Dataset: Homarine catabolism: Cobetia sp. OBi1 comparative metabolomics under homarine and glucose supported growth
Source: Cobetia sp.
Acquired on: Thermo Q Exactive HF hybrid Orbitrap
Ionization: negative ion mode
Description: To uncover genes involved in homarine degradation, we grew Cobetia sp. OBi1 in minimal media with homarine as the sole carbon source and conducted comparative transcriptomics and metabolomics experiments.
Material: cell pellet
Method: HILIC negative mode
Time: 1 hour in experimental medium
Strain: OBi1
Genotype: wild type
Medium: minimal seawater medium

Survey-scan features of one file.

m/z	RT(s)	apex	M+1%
66.008	239	1.9e5	-
97.040	239	1.8e5	-
107.024	239	1.5e5	-
65.997	239	1.2e5	-
104.024	239	1.0e5	-
161.046	239	8.6e4	-
191.093	239	4.9e4	-
94.040	239	4.5e4	-
127.050	239	4.0e4	-
138.030	239	3.3e4	-
248.582	240	3.8e4	-
286.912	240	3.4e4	-
257.078	241	3.7e4	-
63.991	241	3.2e4	-
362.999	241	3.0e4	-
129.018	242	5.4e4	-
241.217	243	3.6e4	-
61.005	243	3.3e4	-
156.996	244	3.2e4	-
185.003	244	3.0e4	-
143.045	244	3.0e4	-
185.154	244	2.9e4	-
95.975	245	1.2e5	-
195.905	245	3.1e4	-
227.090	245	3.0e4	-
326.188	246	3.3e4	-
255.088	247	4.1e4	-
136.051	250	3.0e5	-
163.062	250	2.8e5	-
68.013	250	2.8e5	-
130.040	250	2.7e5	-
110.035	250	2.7e5	-
118.040	250	2.5e5	-
147.067	250	2.3e5	-
124.050	250	2.3e5	-
131.035	250	2.2e5	-
76.987	250	2.2e5	-
122.035	250	2.0e5	-
150.066	250	1.9e5	-
159.067	250	1.9e5	-
157.051	250	1.8e5	-
66.008	250	1.6e5	-
96.056	250	1.5e5	-
108.055	250	1.3e5	-
175.062	250	1.3e5	-
134.071	250	1.3e5	-
162.066	250	1.2e5	-
93.008	250	1.2e5	-
149.046	250	1.1e5	-
198.078	250	1.1e5	-
116.024	250	1.0e5	-
161.082	250	9.9e4	-
108.019	250	9.8e4	-
65.997	250	9.7e4	-
69.008	250	7.6e4	-
138.030	250	5.8e4	-
165.077	250	4.8e4	-
123.019	250	3.3e4	-
93.019	250	3.0e4	-
242.052	252	7.3e4	-
212.132	252	5.1e4	-
227.092	253	4.8e4	-
269.249	254	3.3e4	-
61.998	255	9.9e4	-
122.035	256	7.9e4	-
215.068	256	3.1e4	-
133.051	257	1.7e5	-
313.931	257	1.2e5	-
131.035	257	1.2e5	-
116.034	257	3.1e4	-
135.944	258	1.1e5	-
217.835	259	4.4e4	-
394.002	259	3.8e4	-
281.099	259	3.2e4	-
215.837	260	8.9e4	-
212.018	261	5.1e4	-
326.188	261	3.1e4	-
63.991	262	1.5e5	-
273.076	262	5.4e4	-
171.067	263	3.0e5	-
121.051	263	3.0e5	-
163.062	263	2.9e5	-
147.067	263	2.8e5	-
136.051	263	2.7e5	-
110.035	263	2.5e5	-
150.066	263	2.5e5	-
186.078	263	2.3e5	-
159.067	263	2.3e5	-
122.035	263	2.1e5	-
177.077	263	1.9e5	-
96.056	263	1.7e5	-
146.071	263	1.6e5	-
116.024	263	1.5e5	-
175.062	263	1.5e5	-
173.082	263	1.4e5	-
189.077	263	1.4e5	-
198.078	263	1.4e5	-
172.062	263	1.3e5	-
108.056	263	1.2e5	-
135.067	263	1.1e5	-
